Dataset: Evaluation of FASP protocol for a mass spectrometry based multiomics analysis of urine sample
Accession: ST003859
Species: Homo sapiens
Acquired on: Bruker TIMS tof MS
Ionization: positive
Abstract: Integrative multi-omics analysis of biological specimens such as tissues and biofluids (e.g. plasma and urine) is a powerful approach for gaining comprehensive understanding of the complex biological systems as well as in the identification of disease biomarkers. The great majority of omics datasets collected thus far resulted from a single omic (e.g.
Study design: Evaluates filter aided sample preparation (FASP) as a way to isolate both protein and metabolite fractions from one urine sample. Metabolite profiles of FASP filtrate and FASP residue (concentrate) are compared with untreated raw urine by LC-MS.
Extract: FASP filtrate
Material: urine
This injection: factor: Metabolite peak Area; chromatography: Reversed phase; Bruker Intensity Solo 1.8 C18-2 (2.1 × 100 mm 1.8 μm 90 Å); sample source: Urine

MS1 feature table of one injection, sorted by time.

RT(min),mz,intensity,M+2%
5.05,148.110,1.9e3,-
5.05,330.144,1.8e3,-
5.06,664.249,6.9e3,-
5.06,149.044,5.9e3,-
5.06,84.080,4.3e3,-
5.06,336.118,4.0e3,-
5.06,352.120,2.1e3,-
5.06,94.064,2.1e3,-
5.06,182.116,2.0e3,-
5.07,209.089,5.7e3,13
5.07,171.085,5.4e3,-
5.07,69.044,3.6e3,-
5.07,372.172,3.5e3,-
5.07,192.063,3.2e3,-
5.07,218.136,2.8e3,-
5.07,385.186,2.8e3,-
5.07,296.157,2.5e3,-
5.07,146.058,1.8e3,-
5.07,189.036,1.8e3,-
5.07,710.222,1.7e3,-
5.08,349.135,7.6e3,-
5.08,332.131,6.8e3,-
5.08,355.083,5.9e3,-
5.08,333.102,4.3e3,-
5.08,230.078,3.5e3,-
5.08,331.125,3.3e3,-
5.08,200.126,3.3e3,-
5.08,271.104,3.2e3,-
5.08,733.283,3.0e3,-
5.08,367.686,2.1e3,-
5.08,541.183,2.0e3,-
5.08,332.076,2.0e3,-
5.08,699.240,1.9e3,-
5.08,516.174,1.8e3,-
5.09,51.022,9.9e3,-
5.09,203.079,9.3e3,-
5.09,324.097,7.8e3,-
5.09,664.226,5.1e3,-
5.09,462.130,4.5e3,-
5.09,350.122,3.8e3,-
5.09,278.066,3.2e3,-
5.09,156.062,2.7e3,-
5.09,229.095,2.4e3,-
5.10,103.053,9.1e3,-
5.10,91.053,5.2e3,-
5.10,79.053,3.5e3,-
5.10,53.002,3.4e3,-
5.10,42.033,2.8e3,-
5.10,260.055,2.2e3,-
5.10,93.069,2.1e3,-
5.11,77.038,7.3e3,-
5.11,276.177,6.9e3,-
5.11,350.097,4.3e3,-
5.11,383.126,3.5e3,-
5.11,242.074,3.0e3,-
5.11,238.105,2.4e3,-
5.11,482.161,2.4e3,-
5.11,65.038,2.2e3,-
5.11,173.126,1.9e3,-
5.11,61.007,1.7e3,-
5.12,212.089,4.1e3,-
5.12,275.066,3.6e3,-
5.12,649.238,3.3e3,-
5.12,366.173,2.7e3,-
5.12,362.151,2.4e3,27
5.12,339.064,2.2e3,-
5.12,222.076,1.9e3,-
5.13,434.139,8.3e3,-
5.13,243.167,4.0e3,-
5.13,385.167,3.1e3,-
5.13,254.136,2.5e3,-
5.13,523.185,1.7e3,-
5.13,369.124,1.7e3,-
5.13,246.142,1.7e3,-
5.14,229.116,7.5e3,-
5.14,251.097,6.6e3,-
5.14,292.162,3.1e3,-
5.14,282.116,2.7e3,-
5.14,532.183,2.2e3,-
5.14,290.177,2.0e3,-
5.14,319.171,1.8e3,-
5.15,285.141,6.6e3,-
5.15,580.204,4.2e3,-
5.15,163.085,4.2e3,-
5.15,398.145,3.5e3,-
5.15,261.085,3.3e3,-
5.15,204.063,2.6e3,-
5.15,661.794,2.4e3,-
5.15,269.146,2.2e3,-
5.15,236.091,2.1e3,-
5.16,626.276,6.9e3,-
5.16,305.082,5.7e3,-
5.16,293.146,5.2e3,-
5.16,587.175,2.3e3,-
5.16,278.110,2.2e3,-
5.17,316.219,8.2e3,-
5.17,176.068,3.9e3,-
5.17,334.156,3.6e3,-
5.17,344.176,1.8e3,-
5.17,169.033,6.2e3,-
5.17,320.178,3.3e3,-
5.17,288.177,2.7e3,-
5.17,417.120,1.9e3,-
5.17,169.132,1.9e3,-
5.17,342.114,1.7e3,-
5.18,375.183,6.6e3,-
5.18,297.141,4.5e3,-
5.18,375.136,4.1e3,-
5.18,726.824,3.1e3,-
5.18,264.087,1.8e3,-
5.19,301.074,8.5e3,-
5.19,211.105,8.2e3,-
5.19,292.099,5.6e3,-
5.19,262.089,5.1e3,-
5.19,137.044,4.8e3,-
5.19,81.033,3.7e3,-
5.19,496.186,2.4e3,-
5.19,144.064,2.1e3,-
5.20,314.081,7.8e3,-
5.20,116.069,5.4e3,-
5.20,336.115,4.2e3,-
5.20,436.122,3.5e3,-
5.20,360.124,3.1e3,-
5.20,269.110,2.8e3,-
5.20,266.066,2.7e3,-
5.20,310.125,2.3e3,-
5.20,230.136,2.3e3,-
5.20,281.103,2.2e3,-
5.20,248.056,2.1e3,-
5.20,252.029,2.1e3,-
5.20,82.039,2.0e3,-
5.20,178.086,1.9e3,-
5.20,439.130,1.9e3,-
5.20,330.115,1.8e3,-
5.21,55.028,8.1e3,-
5.21,382.131,5.9e3,-
5.21,166.048,4.9e3,-
5.21,86.096,3.7e3,-
5.21,291.094,3.2e3,-
5.21,197.054,2.1e3,-
5.21,423.155,2.0e3,-
5.21,244.117,1.8e3,-
5.21,389.151,1.8e3,-
5.22,266.147,3.6e3,-
5.22,462.137,3.2e3,-
5.22,213.084,2.5e3,-
5.22,402.139,2.4e3,-
5.22,127.049,2.4e3,-
5.22,267.120,2.3e3,-
5.22,313.080,2.0e3,-
5.22,339.114,1.7e3,-
5.23,70.064,7.8e3,-
5.23,317.203,6.3e3,-
5.23,378.135,6.2e3,9
5.23,267.074,4.8e3,-
5.23,342.077,4.0e3,-
5.23,271.073,3.5e3,-
5.23,364.059,3.4e3,-
5.23,148.037,3.4e3,-
5.23,237.084,3.2e3,-
5.23,316.062,2.7e3,-
5.23,400.142,1.9e3,-
5.23,411.145,1.7e3,-
5.23,208.094,1.7e3,-
5.24,169.095,7.0e3,-
5.24,302.192,7.0e3,-
5.24,418.127,4.1e3,26
5.24,140.032,4.1e3,-
5.24,384.135,2.5e3,21
5.24,344.093,2.0e3,-
5.25,438.181,7.5e3,-
5.25,394.122,1.8e3,-
5.25,242.183,1.7e3,-
5.26,251.099,3.9e3,-
5.26,195.111,3.3e3,-
5.26,200.053,3.0e3,-
5.26,283.071,3.0e3,-
5.26,243.131,2.4e3,-
5.26,272.121,2.2e3,-
5.26,197.090,2.0e3,-
5.26,175.085,2.0e3,-
5.26,369.124,2.0e3,-
5.26,233.089,1.9e3,-
5.26,381.124,1.8e3,-
5.26,382.108,1.7e3,-
5.27,174.089,8.9e3,-
5.27,253.114,6.3e3,-
5.27,221.089,5.2e3,-
5.27,279.094,3.6e3,-
5.27,356.093,3.2e3,-
5.27,414.175,2.6e3,-
5.27,168.063,2.3e3,-
5.27,302.102,2.0e3,-
5.28,220.059,4.0e3,-
5.28,328.219,3.1e3,-
5.28,357.209,2.3e3,-
5.28,243.180,2.0e3,-
5.29,447.108,3.9e3,-
5.29,412.160,3.8e3,-
5.29,315.188,2.8e3,-
5.29,257.110,2.4e3,-
5.29,492.178,2.0e3,-
5.29,182.043,1.8e3,-
5.29,69.033,1.8e3,-
5.30,231.131,6.5e3,-
5.30,126.090,3.2e3,-
5.30,268.162,3.1e3,-
5.30,213.121,2.4e3,-
5.30,125.022,2.2e3,-
5.30,436.224,2.1e3,-
5.30,379.117,2.0e3,-
5.31,318.187,8.9e3,-
5.31,112.049,7.1e3,-
5.31,84.080,5.7e3,-
5.31,308.082,2.3e3,-
5.31,226.068,1.9e3,-
5.31,460.091,1.8e3,-
5.32,144.100,2.6e3,-
5.32,571.192,2.2e3,-
5.33,232.582,8.1e3,-
5.33,348.125,7.8e3,13
5.33,71.048,2.3e3,-
5.34,261.141,3.7e3,-
5.34,120.079,3.4e3,-
5.34,57.033,2.4e3,-
5.34,490.131,2.3e3,-
5.34,319.125,2.3e3,-
5.34,368.140,1.8e3,-
5.34,156.100,1.7e3,-
5.35,283.124,3.0e3,-
5.35,472.175,2.6e3,-
5.35,494.207,1.8e3,-
5.35,391.128,1.8e3,-
5.36,274.161,6.8e3,-
5.36,330.078,5.8e3,-
5.36,223.105,5.6e3,-
5.36,194.064,1.8e3,-
5.37,334.182,8.2e3,-
5.37,243.051,4.5e3,-
5.37,226.105,4.3e3,-
5.37,314.156,4.1e3,-
5.37,278.066,3.1e3,-
5.37,162.020,2.9e3,-
5.37,359.093,2.6e3,-
5.37,241.115,2.3e3,-
5.37,180.063,2.0e3,-
5.37,205.095,1.8e3,-
5.38,311.120,6.1e3,-
5.38,341.043,3.9e3,-
5.38,179.054,2.4e3,-
5.38,298.082,2.1e3,-
5.39,319.062,9.6e3,-
5.39,143.032,8.6e3,-
5.39,113.058,2.6e3,-
5.39,357.173,2.6e3,-
5.39,164.035,2.4e3,-
5.39,306.070,2.4e3,-
5.39,136.037,1.9e3,-
5.39,273.056,1.9e3,-
5.39,300.047,1.9e3,-
5.39,68.049,1.9e3,-
5.39,247.072,1.8e3,-
5.39,222.076,1.8e3,-
5.39,272.053,1.7e3,-
5.39,327.086,1.7e3,-
5.40,151.121,2.6e3,-
5.40,326.156,1.8e3,-
5.41,196.142,7.5e3,-
5.41,182.077,6.6e3,-
5.41,304.147,4.7e3,-
5.41,311.070,4.5e3,-
5.41,238.104,3.3e3,-
5.41,427.134,2.0e3,-
5.42,267.131,7.8e3,-
5.42,326.083,7.1e3,-
5.42,376.228,6.4e3,-
5.42,196.094,5.0e3,-
5.42,217.102,4.4e3,-
5.42,160.095,4.1e3,-
5.42,395.140,3.6e3,-
5.42,369.075,3.4e3,-
5.42,347.093,2.9e3,-
5.42,609.771,2.3e3,-
5.42,270.189,2.2e3,-
5.42,231.167,2.1e3,-
5.42,368.093,2.1e3,-
5.42,265.070,1.9e3,-
5.43,178.087,6.6e3,-
5.43,409.203,5.1e3,-
5.43,263.099,4.2e3,-
5.43,453.193,3.7e3,-
5.43,247.106,2.6e3,-
5.43,84.044,2.5e3,-
5.43,207.110,2.1e3,-
5.43,361.065,2.1e3,-
5.43,100.075,2.0e3,-
5.43,303.141,1.8e3,-
5.43,139.001,5.7e3,-
5.43,255.131,3.8e3,-
5.43,436.223,3.5e3,-
5.43,432.165,3.2e3,-
5.43,242.662,1.8e3,-
5.44,393.164,6.7e3,-
5.44,249.082,6.3e3,-
5.44,209.090,6.1e3,-
5.44,116.069,5.9e3,-
5.44,307.162,5.5e3,-
5.44,386.140,5.2e3,-
5.44,132.064,5.2e3,-
5.44,171.063,5.0e3,-
5.44,114.053,2.7e3,-
5.44,538.219,2.7e3,-
5.44,57.044,1.9e3,-
5.44,135.028,1.8e3,-
5.44,110.033,1.7e3,-
5.45,316.172,6.1e3,-
5.45,623.246,5.6e3,-
5.45,210.110,3.5e3,-
5.45,474.185,2.5e3,-
5.45,311.157,1.7e3,-
5.46,322.128,6.9e3,-
5.46,334.108,4.8e3,-
5.46,559.212,3.3e3,-
5.46,153.053,3.2e3,-
5.46,225.084,3.2e3,-
5.46,200.069,2.8e3,-
5.46,169.070,2.7e3,-
5.46,79.053,2.3e3,-
5.46,260.056,2.1e3,-
5.46,83.048,2.0e3,-
5.46,171.009,1.7e3,-
5.46,135.042,1.7e3,-
5.47,214.032,6.0e3,-
5.47,292.081,3.6e3,-
5.47,107.048,3.0e3,-
5.48,168.027,6.0e3,-
5.48,332.166,5.1e3,-
5.48,445.176,3.7e3,-
5.48,184.095,3.1e3,-
5.48,196.022,2.1e3,-
5.49,242.097,7.5e3,-
5.49,302.156,7.3e3,-
5.49,202.105,5.8e3,-
5.49,231.081,4.7e3,-
5.49,326.106,4.7e3,-
5.49,361.167,4.4e3,-
5.49,90.054,4.2e3,-
5.49,426.144,2.0e3,-
5.50,129.053,9.0e3,-
5.50,282.141,6.6e3,-
5.50,61.039,5.4e3,-
5.51,327.065,9.6e3,-
5.51,314.156,6.1e3,-
5.51,169.047,4.8e3,-
5.51,305.083,4.2e3,-
5.51,220.094,4.0e3,-
5.51,298.093,3.2e3,-
5.51,517.180,3.2e3,-
5.51,362.104,3.0e3,-
5.51,306.162,2.5e3,-
5.51,304.172,2.2e3,-
5.52,196.142,8.6e3,-
5.52,367.059,7.6e3,-
5.52,339.089,3.6e3,-
5.52,285.132,3.2e3,-
5.52,393.200,2.3e3,-
5.52,390.135,2.1e3,-
5.52,218.078,2.0e3,-
5.52,194.064,1.9e3,-
5.52,418.131,1.8e3,-
5.53,389.151,4.4e3,-
5.53,379.081,3.2e3,-
5.53,361.113,2.8e3,-
5.53,303.067,2.3e3,-
5.53,388.119,1.7e3,-
5.54,198.073,8.6e3,-
5.54,215.137,4.9e3,-
5.54,261.120,4.3e3,-
5.54,272.122,3.6e3,-
5.54,286.136,3.1e3,-
5.54,186.089,2.5e3,-
5.54,62.059,2.3e3,-
5.54,267.094,2.2e3,-
5.54,493.224,2.1e3,-
5.54,254.098,1.8e3,-
5.55,216.084,6.8e3,-
5.55,234.094,6.7e3,-
5.55,437.150,5.9e3,-
5.55,170.078,5.4e3,-
5.55,318.162,4.2e3,-
5.55,203.116,3.4e3,-
5.55,212.089,2.8e3,-
5.55,55.017,2.6e3,-
5.55,319.132,2.5e3,-
5.55,250.068,2.1e3,-
5.55,746.188,2.0e3,-
5.55,297.092,1.9e3,-
5.55,280.162,1.8e3,-
5.56,224.125,5.6e3,-
5.56,243.131,4.9e3,-
